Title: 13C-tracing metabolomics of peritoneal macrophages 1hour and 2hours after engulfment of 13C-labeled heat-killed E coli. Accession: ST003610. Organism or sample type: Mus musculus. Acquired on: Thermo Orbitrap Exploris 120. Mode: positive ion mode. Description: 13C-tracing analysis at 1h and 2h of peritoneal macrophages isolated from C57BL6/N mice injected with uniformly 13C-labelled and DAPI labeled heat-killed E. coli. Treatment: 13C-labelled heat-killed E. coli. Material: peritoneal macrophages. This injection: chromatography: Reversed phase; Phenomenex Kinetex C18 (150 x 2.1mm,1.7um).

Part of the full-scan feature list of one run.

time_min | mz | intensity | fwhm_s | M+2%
2.17 | 668.495 | 9.3e4 | 1 | -
2.17 | 712.521 | 7.2e4 | 2 | -
2.17 | 344.790 | 4.1e4 | 2 | -
2.18 | 645.419 | 8.2e5 | 2 | 12
2.18 | 478.293 | 2.0e5 | 3 | -
2.18 | 71.163 | 1.1e5 | 2 | -
2.18 | 557.366 | 8.6e5 | 2 | -
2.18 | 239.149 | 1.8e5 | 4 | -
2.18 | 624.468 | 1.4e5 | 2 | -
2.18 | 66.271 | 1.2e5 | 2 | -
2.18 | 580.442 | 1.0e5 | 2 | -
2.18 | 191.143 | 7.6e4 | 2 | -
2.18 | 719.629 | 6.3e4 | 6 | -
2.18 | 66.822 | 4.7e4 | 1 | -
2.18 | 814.624 | 4.2e4 | 2 | -
2.19 | 288.253 | 1.9e5 | 1 | -
2.19 | 818.606 | 1.2e5 | 29 | -
2.19 | 536.416 | 1.1e5 | 2 | -
2.19 | 235.133 | 9.0e4 | 1 | -
2.19 | 80.618 | 4.1e4 | 12 | -
2.19 | 513.340 | 6.6e5 | 2 | -
2.19 | 183.080 | 2.4e5 | 1 | -
2.19 | 414.358 | 1.4e5 | 2 | -
2.19 | 337.235 | 1.2e5 | 2 | -
2.19 | 637.469 | 1.2e5 | 4 | -
2.19 | 332.279 | 8.0e4 | 2 | -
2.19 | 528.309 | 7.8e4 | 3 | -
2.19 | 404.337 | 7.5e4 | 2 | -
2.19 | 382.333 | 5.0e4 | 20 | -
2.19 | 378.212 | 4.3e4 | 1 | -
2.20 | 128.118 | 8.8e5 | 3 | -
2.20 | 469.314 | 6.5e5 | 2 | -
2.20 | 425.287 | 3.8e5 | 2 | -
2.20 | 376.306 | 3.6e5 | 2 | -
2.20 | 381.261 | 2.7e5 | 2 | -
2.20 | 169.145 | 2.0e5 | 5 | -
2.20 | 337.105 | 1.1e5 | 2 | -
2.20 | 448.363 | 1.0e5 | 2 | -
2.20 | 297.242 | 9.9e4 | 16 | -
2.20 | 492.390 | 9.1e4 | 2 | -
2.20 | 359.219 | 8.8e4 | 1 | -
2.20 | 127.087 | 8.4e4 | 10 | -
2.20 | 772.586 | 8.1e4 | 15 | -
2.20 | 554.288 | 7.3e4 | 2 | -
2.20 | 86.060 | 5.5e4 | 1 | -
2.20 | 202.109 | 5.1e4 | 3 | -
2.20 | 447.347 | 5.1e4 | 10 | -
2.20 | 420.332 | 7.7e5 | 2 | -
2.20 | 113.108 | 2.4e5 | 2 | -
2.20 | 307.188 | 2.4e5 | 2 | -
2.20 | 99.092 | 2.2e5 | 2 | -
2.20 | 103.087 | 2.0e5 | 2 | -
2.20 | 140.118 | 1.9e5 | 2 | -
2.20 | 114.103 | 1.8e5 | 2 | -
2.20 | 302.233 | 1.1e5 | 2 | -
2.20 | 142.098 | 1.1e5 | 8 | -
2.20 | 142.134 | 9.0e4 | 5 | -
2.20 | 119.082 | 8.4e4 | 7 | -
2.20 | 130.134 | 7.6e4 | 3 | -
2.20 | 353.294 | 7.6e4 | 15 | -
2.20 | 368.301 | 6.1e4 | 1 | -
2.20 | 99.014 | 6.1e4 | 3 | -
2.20 | 227.201 | 5.8e4 | 5 | -
2.20 | 183.124 | 5.8e4 | 3 | -
2.20 | 191.179 | 5.7e4 | 2 | -
2.20 | 144.113 | 5.7e4 | 2 | -
2.20 | 200.201 | 5.4e4 | 4 | -
2.20 | 402.345 | 4.9e4 | 2 | -
2.20 | 285.206 | 4.9e4 | 2 | -
2.20 | 88.509 | 4.5e4 | 2 | -
2.20 | 177.147 | 4.3e4 | 2 | -
2.20 | 657.325 | 6.3e4 | 4 | -
2.20 | 81.595 | 5.8e4 | 2 | -
2.20 | 764.522 | 5.4e4 | 7 | -
2.21 | 72.081 | 1.3e5 | 2 | -
2.21 | 231.232 | 9.6e4 | 2 | -
2.21 | 615.957 | 8.1e4 | 5 | -
2.21 | 839.562 | 4.3e4 | 2 | -
2.21 | 793.545 | 3.9e4 | 4 | -
2.21 | 299.258 | 1.5e5 | 2 | -
2.21 | 281.248 | 1.2e5 | 3 | -
2.21 | 568.340 | 6.1e4 | 2 | -
2.21 | 169.108 | 5.3e4 | 3 | -
2.21 | 372.347 | 4.6e4 | 2 | -
2.21 | 269.211 | 4.5e4 | 4 | -
2.22 | 707.542 | 1.9e5 | 15 | -
2.22 | 193.122 | 1.9e5 | 2 | -
2.22 | 201.185 | 1.3e5 | 2 | -
2.22 | 797.626 | 1.2e5 | 24 | -
2.22 | 149.060 | 1.0e5 | 1 | -
2.22 | 400.266 | 5.9e4 | 4 | -
2.22 | 172.956 | 4.5e4 | 3 | -
2.22 | 401.266 | 4.4e4 | 7 | -
2.22 | 494.324 | 9.6e4 | 3 | -
2.22 | 440.410 | 8.0e4 | 2 | -
2.22 | 149.023 | 7.3e4 | 1 | -
2.22 | 831.573 | 6.4e4 | 14 | -
2.22 | 822.637 | 4.6e4 | 14 | -
2.22 | 721.558 | 3.9e4 | 7 | -
2.23 | 530.288 | 4.6e5 | 2 | -
2.23 | 680.481 | 3.6e5 | 14 | 16
2.23 | 718.539 | 2.2e5 | 24 | -
2.23 | 792.591 | 1.5e5 | 19 | -
2.23 | 746.572 | 1.4e5 | 21 | -
2.23 | 281.295 | 1.2e5 | 6 | -
2.23 | 697.432 | 1.1e5 | 1 | -
2.23 | 771.610 | 9.2e4 | 13 | -
2.23 | 835.605 | 8.8e4 | 17 | -
2.23 | 416.374 | 8.5e4 | 3 | -
2.23 | 772.623 | 7.8e4 | 11 | -
2.23 | 677.897 | 7.6e4 | 1 | -
2.23 | 819.610 | 7.6e4 | 19 | -
2.23 | 617.933 | 6.7e4 | 5 | -
2.23 | 182.009 | 6.4e4 | 2 | -
2.23 | 384.329 | 5.7e4 | 13 | -
2.23 | 792.555 | 5.6e4 | 5 | -
2.23 | 177.147 | 4.7e4 | 1 | -
2.23 | 837.548 | 4.7e4 | 3 | -
2.23 | 83.618 | 4.2e4 | 10 | -
2.23 | 813.685 | 6.6e5 | 25 | 22
2.23 | 832.584 | 5.2e5 | 27 | -
2.23 | 746.607 | 5.1e5 | 48 | 12
2.23 | 706.539 | 4.4e5 | 20 | -
2.23 | 663.454 | 3.7e5 | 11 | -
2.23 | 796.586 | 3.6e5 | 27 | -
2.23 | 708.512 | 3.1e5 | 19 | -
2.23 | 685.436 | 3.0e5 | 18 | 13
2.23 | 80.504 | 2.4e5 | 16 | -
2.23 | 700.528 | 2.4e5 | 19 | -
2.23 | 466.293 | 2.2e5 | 2 | -
2.23 | 742.539 | 1.9e5 | 18 | -
2.23 | 836.617 | 1.8e5 | 28 | -
2.23 | 87.401 | 1.7e5 | 23 | -
2.23 | 653.406 | 1.7e5 | 2 | -
2.23 | 817.592 | 1.7e5 | 32 | -
2.23 | 791.577 | 1.5e5 | 33 | -
2.23 | 736.577 | 1.4e5 | 19 | -
2.23 | 615.455 | 1.3e5 | 4 | -
2.23 | 675.419 | 1.3e5 | 2 | -
2.23 | 838.632 | 1.0e5 | 13 | -
2.23 | 80.615 | 9.9e4 | 14 | -
2.23 | 655.884 | 9.7e4 | 2 | -
2.23 | 486.249 | 9.5e4 | 2 | -
2.23 | 445.120 | 8.6e4 | 8 | -
2.23 | 745.594 | 8.6e4 | 24 | -
2.23 | 90.067 | 8.4e4 | 17 | -
2.23 | 87.512 | 7.3e4 | 21 | -
2.23 | 858.599 | 6.7e4 | 6 | -
2.23 | 320.256 | 6.0e4 | 4 | -
2.23 | 84.510 | 5.1e4 | 22 | -
2.23 | 81.619 | 4.9e4 | 24 | -
2.23 | 88.290 | 4.4e4 | 10 | -
2.23 | 819.572 | 4.4e4 | 4 | -
2.23 | 186.185 | 4.1e4 | 1 | -
2.24 | 540.426 | 1.0e5 | 2 | -
2.24 | 682.562 | 7.6e4 | 5 | -
2.24 | 467.102 | 6.2e4 | 9 | -
2.24 | 488.367 | 5.4e4 | 2 | -
2.24 | 708.544 | 5.0e4 | 9 | -
2.24 | 504.309 | 3.9e4 | 1 | -
2.24 | 805.556 | 3.9e4 | 6 | -
2.24 | 631.393 | 3.6e5 | 2 | -
2.24 | 780.553 | 2.0e5 | 37 | -
2.24 | 117.066 | 7.6e4 | 9 | -
2.24 | 199.169 | 7.5e4 | 6 | -
2.24 | 114.074 | 5.9e4 | 6 | -
2.24 | 344.790 | 5.3e4 | 4 | -
2.24 | 279.232 | 5.2e4 | 5 | -
2.24 | 342.780 | 4.1e4 | 3 | -
2.25 | 609.380 | 3.8e5 | 2 | -
2.25 | 633.871 | 1.2e5 | 2 | -
2.25 | 389.727 | 1.2e5 | 7 | -
2.25 | 399.358 | 7.9e4 | 2 | -
2.25 | 354.285 | 7.7e4 | 11 | -
2.25 | 702.214 | 6.8e4 | 3 | -
2.25 | 506.288 | 6.1e4 | 2 | -
2.25 | 788.672 | 4.9e4 | 2 | -
2.25 | 145.986 | 4.1e4 | 2 | -
2.25 | 587.367 | 4.2e5 | 2 | -
2.25 | 589.844 | 2.3e5 | 2 | -
2.25 | 611.857 | 2.0e5 | 2 | -
2.25 | 238.217 | 1.3e5 | 2 | -
2.25 | 385.333 | 5.8e4 | 6 | -
2.25 | 77.842 | 4.1e4 | 4 | -
2.25 | 722.555 | 8.1e5 | 6 | -
2.25 | 565.353 | 5.2e5 | 2 | -
2.25 | 192.124 | 1.8e5 | 2 | -
2.25 | 161.082 | 1.3e5 | 4 | -
2.25 | 743.542 | 9.3e4 | 15 | -
2.25 | 144.113 | 6.6e4 | 3 | -
2.25 | 169.108 | 6.3e4 | 2 | -
2.25 | 183.160 | 6.2e4 | 5 | -
2.25 | 183.124 | 5.7e4 | 6 | -
2.25 | 156.150 | 5.5e4 | 2 | -
2.25 | 156.113 | 3.9e4 | 2 | -
2.26 | 126.103 | 9.4e5 | 1 | -
2.26 | 87.092 | 8.4e5 | 4 | -
2.26 | 111.092 | 6.1e5 | 1 | -
2.26 | 153.113 | 5.9e5 | 3 | -
2.26 | 112.087 | 5.4e5 | 3 | -
2.26 | 101.035 | 5.3e5 | 1 | -
2.26 | 97.076 | 5.1e5 | 1 | -
2.26 | 543.340 | 4.9e5 | 2 | -
2.26 | 163.098 | 3.9e5 | 2 | -
2.26 | 545.818 | 3.5e5 | 2 | -
2.26 | 122.071 | 3.0e5 | 2 | -
2.26 | 567.831 | 2.7e5 | 2 | -
2.26 | 123.079 | 2.4e5 | 1 | -
2.26 | 138.103 | 2.1e5 | 2 | -
2.26 | 99.092 | 2.0e5 | 2 | -
2.26 | 593.442 | 1.7e5 | 3 | -
2.26 | 129.066 | 1.2e5 | 6 | -
2.26 | 125.107 | 1.1e5 | 4 | -
2.26 | 101.108 | 1.1e5 | 3 | -
2.26 | 137.082 | 8.0e4 | 8 | -
2.26 | 595.920 | 8.0e4 | 4 | -
2.26 | 107.061 | 6.7e4 | 5 | -
2.26 | 115.964 | 5.1e4 | 5 | -
2.26 | 97.515 | 5.0e4 | 5 | -
2.26 | 165.077 | 4.8e4 | 3 | -
2.26 | 521.327 | 4.0e5 | 2 | -
2.26 | 251.128 | 3.4e5 | 2 | -
2.26 | 280.263 | 1.3e5 | 4 | -
2.26 | 548.296 | 7.4e4 | 1 | -
2.26 | 719.579 | 7.2e4 | 9 | -
2.26 | 570.309 | 4.5e4 | 1 | -
2.27 | 407.183 | 3.3e5 | 2 | -
2.27 | 499.314 | 2.4e5 | 2 | -
2.27 | 523.805 | 2.2e5 | 2 | -
2.27 | 501.792 | 1.8e5 | 2 | -
2.27 | 430.259 | 1.4e5 | 2 | -
2.27 | 112.520 | 1.3e5 | 5 | -
2.27 | 368.425 | 1.2e5 | 3 | -
2.27 | 272.222 | 8.8e4 | 2 | -
2.27 | 620.380 | 8.8e4 | 6 | -
2.27 | 319.224 | 8.3e4 | 5 | -
2.27 | 385.201 | 7.4e4 | 2 | -
2.27 | 311.164 | 7.3e4 | 2 | -
2.27 | 333.146 | 7.0e4 | 1 | -
2.27 | 390.727 | 6.6e4 | 10 | -
2.27 | 731.542 | 5.1e4 | 11 | -
2.27 | 211.169 | 4.3e4 | 3 | -
2.27 | 746.510 | 6.7e5 | 21 | -
2.27 | 625.335 | 1.6e5 | 6 | -
2.27 | 197.154 | 1.3e5 | 2 | -
2.27 | 479.779 | 6.5e4 | 2 | -
2.27 | 596.422 | 5.3e4 | 3 | -
2.28 | 778.575 | 2.2e5 | 29 | -
2.28 | 110.522 | 2.1e5 | 4 | -
2.28 | 209.154 | 1.3e5 | 2 | -
2.28 | 936.569 | 9.1e4 | 1 | -
2.28 | 271.227 | 4.6e4 | 1 | -
2.28 | 335.306 | 4.5e4 | 3 | -
2.28 | 820.583 | 4.2e4 | 5 | -
2.28 | 414.228 | 1.6e5 | 2 | -
2.28 | 442.259 | 1.1e5 | 2 | -
2.28 | 419.183 | 1.1e5 | 2 | -
2.28 | 382.316 | 7.8e4 | 2 | -
2.28 | 892.543 | 7.3e4 | 2 | -
2.28 | 118.528 | 5.9e4 | 12 | -
2.28 | 420.764 | 5.8e4 | 14 | -
2.28 | 426.218 | 5.0e4 | 3 | -
2.28 | 399.348 | 4.9e4 | 10 | -
2.29 | 573.907 | 1.0e5 | 4 | -
2.29 | 848.516 | 9.8e4 | 2 | -
2.29 | 200.201 | 8.7e4 | 2 | -
2.29 | 626.339 | 6.6e4 | 5 | -
2.29 | 623.320 | 5.9e4 | 5 | -
2.29 | 387.272 | 5.7e4 | 1 | -
2.29 | 136.022 | 5.0e4 | 9 | -
2.29 | 243.136 | 2.2e5 | 2 | -
2.29 | 110.522 | 1.9e5 | 2 | -
2.29 | 343.246 | 1.6e5 | 2 | -
2.29 | 299.219 | 1.5e5 | 1 | -
2.29 | 338.290 | 1.2e5 | 2 | -
2.29 | 321.264 | 6.5e4 | 1 | -
2.29 | 294.264 | 6.4e4 | 1 | -
2.29 | 771.575 | 4.2e4 | 6 | -
2.29 | 267.172 | 3.7e5 | 2 | -
2.29 | 303.232 | 1.3e5 | 2 | -
2.29 | 277.237 | 8.8e4 | 2 | -
2.29 | 289.154 | 7.0e4 | 2 | -
2.29 | 798.593 | 6.9e4 | 18 | -
2.29 | 120.026 | 5.9e4 | 6 | -
2.29 | 99.014 | 4.9e4 | 11 | -
2.30 | 571.429 | 1.6e5 | 4 | -
2.30 | 760.464 | 1.1e5 | 2 | -
2.30 | 219.195 | 8.7e4 | 1 | -
2.30 | 769.496 | 8.5e4 | 21 | -
2.30 | 241.177 | 7.9e4 | 1 | -
2.30 | 574.408 | 6.4e4 | 4 | -
2.30 | 400.266 | 4.8e4 | 3 | -
2.30 | 570.355 | 4.5e4 | 1 | -
2.30 | 719.629 | 4.2e4 | 2 | -
2.30 | 235.169 | 3.5e5 | 1 | -
2.30 | 730.539 | 9.3e4 | 16 | -
2.30 | 716.438 | 6.7e4 | 2 | -
2.30 | 767.070 | 5.8e4 | 22 | -
2.30 | 800.557 | 5.1e4 | 19 | -
2.30 | 762.528 | 4.1e4 | 2 | -
2.31 | 747.514 | 3.2e5 | 19 | -
2.31 | 530.324 | 1.9e5 | 2 | -
2.31 | 520.340 | 1.0e5 | 3 | -
2.31 | 249.185 | 9.9e4 | 1 | -
2.31 | 692.559 | 5.6e4 | 33 | -
2.31 | 672.411 | 5.6e4 | 1 | -
2.31 | 729.563 | 5.2e4 | 36 | -
2.31 | 703.544 | 5.0e4 | 5 | -
2.31 | 839.563 | 4.1e4 | 4 | -
2.31 | 709.515 | 1.6e5 | 18 | -
2.31 | 768.492 | 1.4e5 | 24 | -
2.31 | 779.578 | 1.1e5 | 26 | -
2.31 | 204.138 | 9.7e4 | 1 | -
2.31 | 755.578 | 4.9e4 | 24 | -
2.32 | 156.077 | 4.9e4 | 3 | -
2.32 | 119.014 | 4.6e4 | 3 | -
2.32 | 207.160 | 4.1e4 | 3 | -
2.32 | 830.569 | 1.0e5 | 20 | -
2.32 | 551.894 | 7.9e4 | 5 | -
2.32 | 335.219 | 6.0e4 | 3 | -
2.32 | 168.113 | 4.5e4 | 5 | -
2.32 | 218.140 | 4.3e4 | 2 | -
2.33 | 480.309 | 2.2e5 | 3 | -
2.33 | 162.104 | 1.7e5 | 2 | -
2.33 | 549.416 | 1.6e5 | 4 | -
2.33 | 163.075 | 5.1e4 | 1 | -
2.33 | 90.009 | 4.2e4 | 5 | -
2.33 | 365.136 | 2.6e5 | 2 | -
2.33 | 110.522 | 1.6e5 | 2 | -
2.33 | 209.154 | 1.4e5 | 2 | -
2.33 | 342.337 | 9.5e4 | 6 | -
2.33 | 205.017 | 6.7e4 | 18 | -
2.33 | 154.117 | 4.5e4 | 2 | -
2.33 | 344.790 | 4.2e4 | 3 | -
2.34 | 110.071 | 8.7e5 | 3 | -
2.34 | 111.092 | 7.9e5 | 2 | -
2.34 | 101.071 | 7.6e5 | 2 | -
2.34 | 112.087 | 6.2e5 | 2 | -
2.34 | 155.129 | 3.1e5 | 4 | -
2.34 | 113.108 | 3.0e5 | 2 | -
2.34 | 129.066 | 1.3e5 | 3 | -
2.34 | 101.108 | 1.3e5 | 3 | -
2.34 | 131.082 | 1.2e5 | 4 | -
2.34 | 107.061 | 1.1e5 | 2 | -
2.34 | 282.279 | 1.1e5 | 4 | -
2.34 | 537.536 | 9.7e4 | 11 | -
2.34 | 200.093 | 6.8e4 | 11 | -
2.34 | 322.272 | 6.3e4 | 3 | -
2.34 | 144.113 | 6.0e4 | 5 | -
2.34 | 609.340 | 5.7e4 | 1 | -
2.34 | 124.051 | 5.0e4 | 3 | -
2.34 | 139.123 | 4.8e4 | 5 | -
2.34 | 217.120 | 4.8e4 | 9 | -
2.34 | 100.087 | 4.1e4 | 2 | -
2.34 | 710.519 | 4.0e4 | 7 | -
2.34 | 122.071 | 3.6e5 | 2 | -
2.34 | 99.092 | 3.5e5 | 2 | -
2.34 | 138.103 | 3.1e5 | 2 | -
2.34 | 136.087 | 2.6e5 | 2 | -
2.34 | 444.309 | 2.4e5 | 2 | -
2.34 | 140.118 | 2.3e5 | 2 | -
2.34 | 114.103 | 2.0e5 | 4 | -
2.34 | 311.219 | 1.8e5 | 2 | -
2.34 | 142.098 | 1.7e5 | 2 | -
2.34 | 320.256 | 1.7e5 | 7 | -
2.34 | 103.087 | 1.6e5 | 2 | -
2.34 | 98.071 | 1.4e5 | 4 | -
2.34 | 125.107 | 1.3e5 | 3 | -
2.34 | 125.071 | 1.3e5 | 2 | -
2.34 | 115.087 | 1.2e5 | 2 | -
2.34 | 289.237 | 1.2e5 | 2 | -
2.34 | 476.275 | 1.1e5 | 3 | -
2.34 | 70.065 | 1.1e5 | 5 | -
2.34 | 334.295 | 8.7e4 | 1 | -
2.34 | 145.122 | 7.9e4 | 1 | -
2.34 | 660.490 | 7.8e4 | 2 | -
2.34 | 130.134 | 7.8e4 | 3 | -
2.34 | 96.056 | 7.0e4 | 5 | -
2.34 | 119.082 | 6.9e4 | 4 | -
2.34 | 121.064 | 6.1e4 | 5 | -
2.34 | 129.102 | 5.5e4 | 5 | -
2.34 | 475.363 | 5.2e4 | 2 | -
2.34 | 130.098 | 5.0e4 | 5 | -
2.34 | 115.123 | 4.8e4 | 4 | -
2.34 | 738.506 | 4.5e4 | 5 | -
2.34 | 159.969 | 4.1e4 | 12 | -
2.34 | 298.274 | 1.7e5 | 4 | -
2.34 | 383.204 | 6.5e4 | 1 | -
2.35 | 430.389 | 8.4e5 | 4 | -
2.35 | 221.154 | 1.6e5 | 2 | -
2.35 | 616.463 | 1.3e5 | 2 | -
2.35 | 454.293 | 4.7e5 | 4 | -
2.35 | 321.251 | 5.0e4 | 3 | -
2.35 | 530.382 | 4.7e4 | 3 | -
2.35 | 752.520 | 4.1e4 | 4 | -
2.36 | 572.437 | 2.3e5 | 2 | -
2.36 | 527.403 | 1.6e5 | 3 | -
2.36 | 577.393 | 6.4e4 | 1 | -
2.36 | 361.235 | 5.5e4 | 1 | -
2.36 | 409.184 | 4.5e4 | 3 | -
